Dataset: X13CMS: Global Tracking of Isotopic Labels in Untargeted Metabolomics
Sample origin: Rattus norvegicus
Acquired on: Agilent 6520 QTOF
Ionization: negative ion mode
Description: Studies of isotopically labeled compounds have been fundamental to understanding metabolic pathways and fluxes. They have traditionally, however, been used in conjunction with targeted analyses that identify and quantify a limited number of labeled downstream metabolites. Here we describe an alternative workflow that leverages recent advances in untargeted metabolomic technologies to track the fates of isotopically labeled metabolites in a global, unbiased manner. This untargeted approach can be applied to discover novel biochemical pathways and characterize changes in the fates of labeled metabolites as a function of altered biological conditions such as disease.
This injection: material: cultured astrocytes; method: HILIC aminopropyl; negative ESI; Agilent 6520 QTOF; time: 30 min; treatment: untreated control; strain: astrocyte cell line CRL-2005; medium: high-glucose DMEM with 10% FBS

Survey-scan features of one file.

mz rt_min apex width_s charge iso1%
1289.964 16.69 2.8e3 29 - -
726.926 16.69 2.8e3 8 - -
939.498 16.69 2.7e3 18 - -
1247.986 16.69 2.5e3 16 - -
843.471 16.69 2.5e3 4 - -
1003.011 16.69 2.5e3 7 - -
1272.959 16.71 2.8e3 19 - -
1119.467 16.71 2.8e3 36 - -
1476.951 16.71 2.4e3 11 - -
1418.960 16.73 2.5e3 12 - -
1352.949 16.74 3.2e3 94 - -
1107.954 16.74 2.6e3 32 - -
1084.523 16.74 2.4e3 7 - -
1488.953 16.74 2.4e3 9 - -
1202.968 16.76 3.1e3 33 - -
1313.968 16.77 2.5e3 9 - -
1143.989 16.80 2.4e3 12 - -
803.482 16.82 3.1e3 74 - -
1105.965 16.82 2.6e3 17 - -
1207.990 16.82 2.4e3 16 - -
695.057 16.84 4.0e3 102 - -
844.479 16.84 3.6e3 161 - -
815.499 16.84 3.5e3 46 - -
427.068 16.84 3.4e3 7 - -
449.056 16.84 3.4e3 46 - -
1037.462 16.84 2.9e3 121 - -
1258.947 16.84 2.8e3 29 1 88
1464.930 16.84 2.6e3 21 - -
1446.947 16.84 2.5e3 12 - -
916.972 16.84 2.4e3 7 - -
613.057 16.85 3.4e3 63 - -
648.032 16.85 3.2e3 33 - -
1254.486 16.85 2.8e3 18 - -
1377.961 16.85 2.4e3 8 - -
1423.929 16.85 2.4e3 15 - -
672.078 16.87 7.9e3 114 - -
836.079 16.87 6.6e3 109 - -
858.044 16.87 5.7e3 109 - -
1035.960 16.87 3.4e3 128 - -
1061.988 16.87 2.7e3 21 - -
1067.985 16.87 2.5e3 24 - -
809.968 16.87 2.4e3 8 - -
837.070 16.87 2.4e3 7 - -
776.056 16.88 9.9e3 114 - -
1078.465 16.88 3.0e3 132 1 89
888.940 16.88 2.8e3 33 - -
1091.488 16.88 2.7e3 7 - -
1358.951 16.88 2.5e3 10 1 95
508.075 16.90 7.1e3 104 - -
202.047 16.90 3.2e3 45 - -
927.486 16.90 3.0e3 39 - -
1024.949 16.90 2.8e3 34 - -
970.937 16.90 2.7e3 11 - -
1417.946 16.90 2.5e3 20 - -
1476.941 16.90 2.5e3 9 - -
1089.474 16.90 2.5e3 19 - -
843.469 16.90 2.5e3 7 - -
1301.954 16.90 2.4e3 10 - -
1411.939 16.90 2.4e3 13 - -
915.995 16.91 3.9e3 89 - -
1312.942 16.91 3.3e3 75 1 78
1242.465 16.91 2.8e3 8 - -
1247.972 16.91 2.7e3 12 - -
997.468 16.91 2.7e3 27 - -
366.052 16.93 1.1e4 102 - -
1211.960 16.93 3.2e3 30 - -
1079.983 16.93 2.9e3 51 - -
1258.929 16.93 2.8e3 29 - -
1052.943 16.93 2.8e3 29 - -
1288.967 16.93 2.8e3 16 - -
832.465 16.93 2.7e3 19 - -
1274.943 16.93 2.5e3 8 - -
435.150 16.95 7.8e3 88 - -
590.077 16.95 6.9e3 112 - -
752.004 16.95 4.8e3 92 - -
833.999 16.95 4.1e3 87 - -
1106.941 16.95 3.1e3 22 - -
673.076 16.95 2.6e3 19 - -
238.024 16.96 4.6e3 69 - -
588.007 16.96 4.0e3 38 - -
997.993 16.96 3.3e3 70 - -
955.458 16.96 3.1e3 72 - -
1435.939 16.96 2.5e3 24 - -
1236.973 16.96 2.4e3 8 - -
1383.933 16.96 2.4e3 14 - -
426.073 16.98 1.1e4 102 - -
670.005 16.98 4.9e3 83 - -
774.498 16.98 3.4e3 39 - -
777.055 16.98 3.3e3 84 - -
531.056 16.98 3.3e3 66 - -
1189.957 16.98 2.7e3 50 - -
192.067 16.98 2.7e3 39 - -
915.467 16.98 2.6e3 32 - -
566.033 16.98 2.6e3 26 - -
353.147 16.99 1.1e4 98 - -
754.076 16.99 5.8e3 114 - -
1295.954 16.99 2.8e3 24 - -
961.507 16.99 2.7e3 8 - -
1301.932 16.99 2.6e3 22 - -
962.988 16.99 2.5e3 18 - -
918.019 16.99 2.5e3 9 - -
284.050 17.01 8.6e3 93 - -
833.991 17.01 4.3e3 22 - -
1370.947 17.01 2.7e3 14 - -
1038.467 17.01 2.4e3 32 - -
1187.951 17.01 2.4e3 17 - -
1230.438 17.01 2.4e3 8 - -
509.021 17.02 5.9e3 238 - -
890.929 17.02 3.8e3 14 - -
812.027 17.02 3.2e3 55 - -
1269.947 17.02 3.0e3 27 - -
730.028 17.02 2.7e3 35 - -
1298.936 17.02 2.7e3 41 - -
1266.962 17.02 2.6e3 22 - -
762.481 17.02 2.6e3 33 - -
1101.483 17.02 2.5e3 12 - -
263.068 17.04 4.8e3 119 - -
808.909 17.04 4.2e3 31 - -
1083.986 17.04 3.1e3 20 - -
873.465 17.04 2.9e3 36 - -
1247.946 17.04 2.8e3 19 - -
1231.955 17.04 2.6e3 19 - -
1317.949 17.04 2.5e3 9 - -
1476.923 17.04 2.4e3 21 - -
996.463 17.05 3.0e3 80 - -
1023.964 17.05 2.7e3 14 - -
1376.945 17.05 2.5e3 14 - -
1363.934 17.05 2.5e3 23 - -
1341.929 17.05 2.5e3 13 - -
1347.947 17.05 2.4e3 15 - -
402.029 17.07 2.8e3 35 - -
783.010 17.07 2.6e3 6 - -
1064.948 17.07 2.6e3 13 - -
1201.461 17.07 2.4e3 19 - -
1325.946 17.07 2.4e3 6 - -
506.008 17.09 3.4e3 33 - -
942.946 17.09 3.0e3 40 - -
833.467 17.09 2.5e3 14 - -
1329.936 17.09 2.4e3 21 - -
1380.931 17.09 2.4e3 8 - -
885.979 17.10 3.6e3 17 - -
719.983 17.10 2.8e3 10 - -
1428.946 17.10 2.6e3 9 - -
803.986 17.12 3.3e3 80 - -
424.008 17.12 3.2e3 39 - -
985.975 17.12 2.6e3 25 - -
1219.944 17.12 2.5e3 20 - -
777.045 17.13 2.6e3 6 - -
1261.935 17.13 2.5e3 8 - -
1370.923 17.13 2.4e3 8 - -
943.977 17.15 3.1e3 45 - -
752.961 17.15 2.6e3 16 - -
745.035 17.16 3.9e3 11 - -
1030.988 17.16 3.6e3 10 - -
914.456 17.16 3.3e3 94 - -
1194.950 17.16 2.5e3 12 1 96
412.180 17.16 2.4e3 8 - -
780.018 17.18 6.6e3 92 - -
1283.465 17.18 2.4e3 10 - -
799.023 17.20 4.3e3 21 - -
1171.951 17.20 3.1e3 28 - -
1187.928 17.20 2.8e3 24 - -
1219.929 17.20 2.7e3 7 - -
1404.941 17.20 2.4e3 31 - -
673.981 17.21 4.3e3 67 - -
492.987 17.21 4.2e3 236 - -
1199.928 17.21 2.9e3 38 - -
1189.937 17.21 2.8e3 29 1 73
979.977 17.23 2.9e3 13 - -
1259.921 17.23 2.9e3 20 - -
1393.931 17.23 2.9e3 38 - -
1352.922 17.23 2.7e3 17 1 88
1216.937 17.23 2.7e3 32 - -
1310.919 17.23 2.7e3 17 - -
1305.939 17.23 2.5e3 7 - -
1328.908 17.23 2.4e3 23 - -
858.033 17.24 4.0e3 5 - -
427.980 17.24 2.7e3 12 - -
1370.905 17.24 2.6e3 22 - -
982.948 17.24 2.4e3 21 - -
452.017 17.26 7.7e3 65 - -
862.001 17.26 4.4e3 20 - -
948.990 17.26 4.2e3 15 - -
885.966 17.26 3.6e3 46 - -
860.942 17.26 3.3e3 32 - -
744.020 17.26 3.2e3 4 - -
1079.959 17.26 3.0e3 33 - -
843.467 17.26 2.7e3 44 - -
1294.942 17.26 2.6e3 13 - -
1463.912 17.26 2.6e3 11 1 89
1257.916 17.26 2.6e3 27 - -
1025.441 17.26 2.4e3 12 - -
616.020 17.27 8.0e3 82 - -
836.057 17.27 3.8e3 7 - -
745.027 17.27 3.5e3 42 - -
915.973 17.27 3.4e3 15 - -
1299.918 17.27 3.1e3 60 - -
1358.894 17.27 2.7e3 21 - -
1394.922 17.27 2.6e3 25 - -
534.019 17.29 7.8e3 69 - -
591.981 17.29 3.3e3 52 - -
1254.945 17.29 2.6e3 15 1 88
1260.910 17.29 2.6e3 26 - -
79.958 17.30 4.6e3 71 - -
916.964 17.30 2.6e3 27 - -
1219.908 17.30 2.6e3 32 - -
1230.431 17.30 2.5e3 7 - -
858.016 17.32 3.3e3 14 - -
1381.909 17.32 3.0e3 62 - -
588.945 17.32 2.9e3 12 - -
509.986 17.32 2.8e3 20 - -
1306.944 17.32 2.6e3 18 - -
1283.926 17.32 2.5e3 8 - -
1272.938 17.32 2.5e3 31 - -
1083.958 17.32 2.4e3 10 - -
1334.927 17.32 2.4e3 10 - -
370.014 17.34 8.2e3 64 - -
755.996 17.34 5.1e3 178 - -
1043.994 17.34 3.0e3 12 - -
967.468 17.34 3.0e3 25 - -
773.478 17.34 2.7e3 36 - -
1252.927 17.34 2.6e3 14 - -
1405.919 17.34 2.5e3 17 - -
1364.915 17.34 2.5e3 12 - -
973.934 17.34 2.4e3 9 - -
1184.957 17.34 2.4e3 8 - -
90.027 17.34 2.4e3 18 - -
1146.932 17.34 2.4e3 24 - -
698.020 17.35 6.9e3 88 - -
873.945 17.35 3.5e3 78 - -
1124.987 17.35 3.4e3 8 - -
997.957 17.35 3.1e3 20 - -
126.004 17.35 3.0e3 40 - -
803.969 17.35 2.9e3 23 - -
509.982 17.35 2.8e3 24 - -
744.007 17.35 2.8e3 8 - -
1141.950 17.35 2.7e3 15 1 92
1341.905 17.35 2.6e3 26 - -
1276.909 17.35 2.6e3 18 - -
1228.930 17.35 2.5e3 22 - -
802.464 17.35 2.5e3 9 - -
1021.988 17.35 2.5e3 8 - -
859.951 17.35 2.4e3 7 - -
731.968 17.37 4.1e3 45 1 71
955.950 17.37 3.7e3 144 - -
881.003 17.37 3.1e3 23 - -
1064.929 17.37 2.8e3 26 - -
1259.900 17.37 2.8e3 28 - -
1422.899 17.37 2.5e3 6 - -
1112.931 17.37 2.5e3 9 - -
1031.969 17.37 2.4e3 6 - -
821.981 17.38 2.7e3 13 - -
791.452 17.38 2.6e3 41 - -
1269.920 17.38 2.5e3 26 1 112
345.014 17.40 9.4e3 245 - -
656.991 17.40 9.1e3 222 - -
288.012 17.40 5.3e3 68 - -
761.960 17.40 4.4e3 53 - -
1218.913 17.40 4.0e3 94 - -
1024.930 17.40 3.8e3 60 - -
983.929 17.40 3.8e3 85 - -
943.957 17.40 3.5e3 13 - -
1281.924 17.40 2.7e3 16 - -
861.988 17.41 3.9e3 7 - -
720.969 17.41 3.6e3 85 - -
1023.939 17.41 2.9e3 40 - -
844.468 17.41 2.8e3 30 - -
1129.947 17.41 2.8e3 13 - -
903.972 17.41 2.6e3 21 - -
587.979 17.41 2.6e3 6 - -
1410.894 17.41 2.4e3 8 - -
574.990 17.43 7.0e3 230 - -
1106.927 17.43 3.4e3 41 - -
867.980 17.43 3.1e3 18 - -
873.451 17.43 3.0e3 51 - -
1264.938 17.43 2.8e3 13 - -
1176.909 17.43 2.8e3 45 - -
1340.908 17.43 2.7e3 40 - -
785.978 17.43 2.6e3 15 - -
1247.918 17.43 2.5e3 16 - -
962.972 17.43 2.5e3 21 - -
1065.932 17.45 3.9e3 85 - -
819.928 17.45 3.8e3 29 - -
1206.938 17.45 3.3e3 18 - -
926.958 17.45 3.1e3 30 - -
678.959 17.45 3.0e3 22 - -
1216.912 17.45 2.8e3 26 - -
891.937 17.45 2.7e3 17 - -
1189.914 17.45 2.7e3 31 - -
859.942 17.45 2.6e3 12 - -
1205.887 17.45 2.5e3 38 - -
900.933 17.46 3.7e3 40 - -
1025.945 17.46 3.6e3 74 - -
751.981 17.46 3.4e3 12 - -
989.981 17.46 3.3e3 8 - -
427.979 17.46 3.1e3 14 - -
1288.913 17.46 3.0e3 15 - -
1130.941 17.46 2.9e3 14 - -
1322.913 17.46 2.8e3 29 - -
815.961 17.46 2.4e3 26 - -
181.966 17.48 5.3e3 59 - -
919.981 17.48 3.6e3 8 - -
1107.938 17.48 3.2e3 24 - -
1382.899 17.48 3.0e3 32 - -
916.943 17.48 2.6e3 44 - -
1248.901 17.48 2.5e3 8 - -
942.927 17.49 4.0e3 74 - -
803.468 17.49 2.6e3 31 - -
125.011 17.49 2.5e3 19 - -
743.991 17.49 2.5e3 16 - -
1301.896 17.49 2.4e3 14 - -
1428.882 17.49 2.4e3 17 - -
799.011 17.51 4.2e3 13 - -
861.972 17.51 3.3e3 11 - -
1177.905 17.51 2.8e3 39 - -
1055.921 17.51 2.5e3 8 - -
1223.930 17.51 2.4e3 8 - -
831.447 17.51 2.3e3 36 - -
1217.916 17.52 3.3e3 81 - -
719.966 17.52 3.1e3 37 - -
791.931 17.52 3.0e3 13 - -
832.451 17.52 2.9e3 52 - -
1393.901 17.52 2.4e3 15 - -
1166.899 17.52 2.4e3 9 - -
866.951 17.54 3.6e3 7 - -
1258.898 17.54 2.9e3 39 - -
1287.892 17.54 2.6e3 21 - -
1298.900 17.54 2.5e3 10 - -
1060.954 17.54 2.5e3 9 - -
1083.924 17.54 2.4e3 9 - -
1451.886 17.54 2.3e3 11 - -
1136.911 17.55 4.1e3 94 - -
1147.933 17.55 3.4e3 98 - -
1134.913 17.55 3.4e3 67 - -
791.937 17.55 3.1e3 46 - -
809.930 17.55 2.6e3 14 - -
1049.962 17.55 2.5e3 16 - -
1282.912 17.55 2.5e3 8 - -
914.948 17.57 8.8e3 225 1 39
1300.926 17.57 3.3e3 108 - -
1352.899 17.57 2.4e3 14 - -
1330.881 17.57 2.4e3 8 - -
1030.991 17.59 2.5e3 8 - -
1422.875 17.59 2.4e3 8 - -
779.998 17.60 4.4e3 7 - -
1135.917 17.60 3.4e3 45 - -
776.016 17.60 3.2e3 13 - -
948.995 17.60 2.9e3 10 - -
1148.944 17.60 2.8e3 13 - -
1102.963 17.60 2.7e3 14 - -
777.937 17.60 2.5e3 14 - -
1088.925 17.60 2.5e3 5 - -
1236.888 17.60 2.4e3 8 - -
758.974 17.60 2.4e3 19 - -
1107.435 17.60 2.3e3 14 - -
831.952 17.62 7.8e3 114 - -
263.012 17.62 7.1e3 246 - -
871.950 17.62 4.2e3 144 - -
410.985 17.62 3.7e3 232 - -
941.940 17.62 2.9e3 49 - -
783.012 17.62 2.7e3 49 - -
1165.894 17.62 2.7e3 26 - -
1001.937 17.62 2.6e3 7 - -
1171.925 17.62 2.5e3 10 - -
1056.905 17.62 2.5e3 26 - -
1283.911 17.62 2.5e3 6 - -
989.959 17.62 2.4e3 7 - -
784.978 17.63 3.2e3 11 - -
1094.908 17.63 3.2e3 47 1 84
402.977 17.63 3.2e3 40 - -
834.947 17.63 3.2e3 89 - -
1112.889 17.63 3.1e3 9 - -
974.902 17.63 2.7e3 55 - -
821.973 17.63 2.5e3 20 - -
1196.867 17.63 2.4e3 6 - -
1054.908 17.65 5.4e3 83 - -
751.970 17.65 3.6e3 11 - -
859.927 17.65 3.2e3 32 - -
880.982 17.65 3.0e3 20 - -
1083.908 17.65 2.8e3 11 - -
586.010 17.65 2.8e3 9 - -
1299.878 17.65 2.7e3 24 - -
1137.904 17.65 2.6e3 30 - -
1123.887 17.65 2.5e3 28 - -
856.471 17.65 2.4e3 15 - -
611.990 17.66 4.8e3 47 - -
1101.959 17.66 3.0e3 9 - -
1148.923 17.66 2.6e3 12 - -
998.947 17.66 2.4e3 20 - -
1052.912 17.68 4.2e3 90 - -
943.936 17.68 3.5e3 22 - -
1275.875 17.68 2.6e3 21 1 124
939.980 17.68 2.6e3 8 - -
1411.872 17.68 2.5e3 14 - -
1317.866 17.68 2.5e3 22 - -
918.901 17.68 2.4e3 8 - -
667.950 17.70 5.5e3 52 - -
789.944 17.70 3.7e3 97 - -
1194.868 17.70 3.4e3 40 - -
977.948 17.70 2.8e3 11 - -
